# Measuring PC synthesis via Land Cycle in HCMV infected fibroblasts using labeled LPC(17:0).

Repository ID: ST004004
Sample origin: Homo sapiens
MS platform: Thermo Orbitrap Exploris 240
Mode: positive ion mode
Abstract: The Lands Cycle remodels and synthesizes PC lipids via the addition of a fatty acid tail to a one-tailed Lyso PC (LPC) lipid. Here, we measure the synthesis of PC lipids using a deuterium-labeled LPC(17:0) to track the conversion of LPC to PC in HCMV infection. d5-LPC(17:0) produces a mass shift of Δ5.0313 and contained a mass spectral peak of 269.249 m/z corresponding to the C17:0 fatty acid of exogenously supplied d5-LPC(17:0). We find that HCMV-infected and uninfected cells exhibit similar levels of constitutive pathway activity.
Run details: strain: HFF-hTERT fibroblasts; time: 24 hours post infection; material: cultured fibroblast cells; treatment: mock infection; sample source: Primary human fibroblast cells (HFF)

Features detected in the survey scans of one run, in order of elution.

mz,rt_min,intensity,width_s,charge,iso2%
1054.951,13.30,6.2e4,5,-,-
1380.145,13.30,5.0e4,21,-,-
970.858,13.32,1.6e5,5,1,22
920.842,13.32,1.4e5,6,1,-
1004.936,13.32,7.1e4,6,1,-
925.797,13.32,6.4e4,6,-,-
1460.289,13.33,5.6e4,16,-,-
913.818,13.34,5.0e5,5,1,21
857.792,13.34,3.8e5,5,1,22
755.667,13.34,2.7e5,6,1,20
834.805,13.34,2.6e5,6,-,-
922.915,13.34,1.6e5,5,1,-
1068.989,13.34,1.6e5,11,1,30
565.555,13.34,1.1e5,5,-,-
929.792,13.34,1.0e5,5,1,-
989.850,13.34,9.6e4,7,1,-
894.883,13.34,8.8e4,5,1,-
952.916,13.34,5.8e4,11,-,-
771.641,13.34,5.5e4,3,1,-
1081.971,13.34,5.1e4,3,-,-
984.895,13.36,4.8e5,12,1,-
750.712,13.36,3.6e5,6,1,18
978.941,13.36,2.6e5,6,1,33
835.809,13.36,2.5e5,5,1,-
1375.190,13.36,1.6e5,16,1,41
996.874,13.36,1.5e5,6,1,-
820.790,13.36,6.8e4,3,-,-
972.894,13.37,2.4e5,11,1,-
1056.988,13.37,1.2e5,10,1,33
946.857,13.39,7.1e4,5,-,-
1091.305,13.40,8.3e4,3,2,-
977.850,13.40,5.5e4,10,-,-
1018.972,13.41,4.0e5,5,1,25
878.852,13.41,1.6e5,6,1,-
939.834,13.41,1.6e5,6,1,30
962.946,13.41,1.5e5,7,1,-
1004.957,13.41,1.2e5,5,-,-
883.808,13.41,8.9e4,5,1,-
1022.910,13.41,5.5e4,7,-,-
1010.910,13.43,1.3e5,12,1,-
1095.004,13.43,7.0e4,7,1,-
977.928,13.43,6.8e4,6,-,-
743.668,13.45,6.5e4,3,-,-
822.805,13.47,6.2e4,4,-,-
781.683,13.48,4.6e5,5,1,14
860.821,13.48,4.4e5,5,1,25
965.850,13.48,1.8e5,7,1,29
369.352,13.48,1.5e5,5,1,-
797.657,13.48,1.1e5,4,1,-
846.805,13.48,9.9e4,4,-,-
818.774,13.48,6.9e4,3,-,-
916.868,13.50,8.4e4,4,1,-
1002.941,13.50,5.6e4,7,1,-
1000.962,13.50,5.5e4,5,-,-
1044.988,13.51,3.3e5,8,1,32
1083.004,13.51,6.1e4,9,1,-
1485.303,13.51,4.9e4,16,-,-
998.910,13.52,1.1e5,9,1,-
866.852,13.54,2.3e5,4,1,-
1071.004,13.54,2.2e5,8,1,35
922.878,13.54,2.2e5,6,1,24
1006.972,13.54,1.5e5,6,1,-
991.865,13.54,1.0e5,8,1,-
946.858,13.54,5.3e4,4,-,-
986.910,13.55,5.3e5,11,1,-
950.946,13.55,2.3e5,4,1,20
871.808,13.55,1.5e5,4,1,-
927.834,13.55,4.9e4,3,1,-
1128.815,13.56,1.3e5,4,2,-
896.841,13.58,5.9e4,3,1,-
948.894,13.59,3.4e5,6,1,-
1032.988,13.59,2.2e5,6,1,23
1401.209,13.59,1.6e5,19,1,-
972.873,13.59,1.0e5,10,1,-
1056.967,13.59,6.9e4,5,1,-
1486.307,13.59,6.2e4,12,-,-
802.743,13.59,5.0e4,4,-,-
892.868,13.60,9.7e4,6,1,-
976.962,13.60,9.5e4,6,1,-
1036.925,13.60,7.3e4,11,1,-
953.850,13.60,6.4e4,7,-,-
897.823,13.60,4.9e4,7,-,-
922.857,13.63,3.8e5,5,1,24
1006.951,13.63,2.0e5,5,1,31
1403.222,13.63,1.3e5,18,-,-
927.812,13.63,1.2e5,5,1,-
731.667,13.65,7.8e4,3,-,-
998.889,13.65,5.3e4,8,1,-
974.910,13.66,3.7e5,6,1,27
1059.004,13.66,2.4e5,5,1,27
1097.020,13.66,9.1e4,7,1,-
979.867,13.66,8.3e4,6,-,-
1487.315,13.66,5.0e4,16,-,-
779.737,13.67,9.3e4,4,-,-
1013.928,13.67,8.5e4,14,-,-
948.873,13.69,4.2e5,5,1,27
1032.967,13.69,2.2e5,5,1,25
822.805,13.69,2.0e5,5,1,25
773.656,13.69,2.0e5,5,1,-
794.774,13.69,1.7e5,5,1,-
